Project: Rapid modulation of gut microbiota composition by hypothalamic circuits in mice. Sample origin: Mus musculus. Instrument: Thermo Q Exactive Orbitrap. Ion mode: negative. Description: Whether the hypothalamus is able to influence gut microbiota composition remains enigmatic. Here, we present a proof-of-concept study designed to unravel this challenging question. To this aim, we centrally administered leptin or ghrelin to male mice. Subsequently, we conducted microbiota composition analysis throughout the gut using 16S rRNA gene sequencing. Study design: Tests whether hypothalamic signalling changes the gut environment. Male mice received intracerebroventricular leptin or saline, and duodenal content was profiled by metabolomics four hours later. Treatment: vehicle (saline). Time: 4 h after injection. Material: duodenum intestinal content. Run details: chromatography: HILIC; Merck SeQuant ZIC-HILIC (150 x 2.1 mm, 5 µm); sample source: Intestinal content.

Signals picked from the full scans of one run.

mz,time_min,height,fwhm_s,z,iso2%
90.9804,31.50,1.4e5,19,-,-
61.9862,31.50,6.5e4,26,-,-
229.9376,31.50,3.0e4,13,-,-
133.0155,31.55,8.7e5,45,-,-
125.9301,31.55,3.7e5,197,-,-
173.0575,31.55,2.7e4,77,-,-
289.0677,31.55,2.6e4,19,-,-
222.9983,31.55,2.4e4,42,-,-
182.9819,31.61,4.8e5,32,-,-
61.9900,31.61,6.5e4,32,-,-
84.0207,31.61,3.5e4,81,-,-
200.9320,31.61,2.7e4,36,-,-
91.0219,31.61,2.6e4,42,-,-
175.0618,31.61,2.5e4,23,-,-
192.0342,31.61,2.5e4,26,-,-
128.9305,31.61,2.4e4,36,-,-
169.0153,31.66,2.9e4,158,-,-
176.8441,31.66,2.8e4,42,-,-
190.0192,31.66,2.5e4,29,-,-
172.0988,31.66,2.5e4,61,-,-
183.0051,31.71,1.6e5,19,-,-
192.0677,31.71,3.1e4,42,-,-
202.9297,31.71,3.0e4,55,-,-
182.9818,31.77,4.7e5,58,-,-
140.0113,31.77,5.7e4,23,-,-
146.9610,31.77,5.6e4,49,-,-
98.9076,31.77,3.4e4,36,-,-
263.8909,31.77,2.9e4,65,-,-
201.9842,31.77,2.6e4,48,-,-
82.9724,31.82,5.0e5,81,-,-
112.9831,31.87,5.8e4,42,-,-
119.9501,31.87,3.9e4,42,-,-
179.0219,31.93,2.5e4,74,-,-
350.1257,31.98,3.2e4,29,-,-
304.2362,32.04,3.4e4,77,-,-
90.9902,32.04,3.3e4,32,-,-
291.8990,32.04,2.5e4,16,-,-
92.0107,32.09,3.5e4,19,-,-
74.9403,32.09,3.1e4,87,-,-
262.9374,32.09,3.0e4,26,-,-
249.0155,32.09,2.5e4,23,-,-
178.0522,32.14,2.5e4,42,-,-
153.0317,32.20,7.2e4,165,-,-
153.8697,32.20,2.9e4,19,-,-
325.2389,32.20,2.6e4,58,-,-
99.0095,32.20,2.5e4,68,-,-
256.8219,32.20,2.5e4,23,-,-
133.0155,32.25,8.7e5,39,-,-
114.9929,32.25,4.4e4,126,-,-
180.0344,32.25,3.5e4,45,-,-
99.9268,32.25,3.4e4,132,-,-
121.9526,32.25,2.8e4,94,-,-
91.0214,32.25,2.7e4,29,-,-
190.8595,32.25,2.6e4,91,-,-
166.0553,32.25,2.5e4,23,-,-
121.9454,32.30,9.4e5,39,-,-
90.9805,32.30,1.3e5,52,-,-
98.9077,32.30,4.4e4,26,-,-
207.8379,32.30,2.6e4,16,-,-
204.9740,32.36,3.8e4,61,-,-
144.0466,32.36,3.1e4,19,-,-
185.0573,32.36,2.8e4,29,-,-
187.0623,32.36,2.8e4,87,-,-
313.0985,32.36,2.7e4,58,-,-
112.9828,32.41,5.8e4,32,-,-
253.8351,32.41,2.7e4,45,-,-
91.0276,32.47,1.6e5,42,-,-
229.9376,32.52,3.0e4,42,-,-
227.0933,32.52,2.8e4,35,-,-
133.0155,32.73,9.0e5,13,-,-
74.9403,32.73,2.8e4,19,-,-
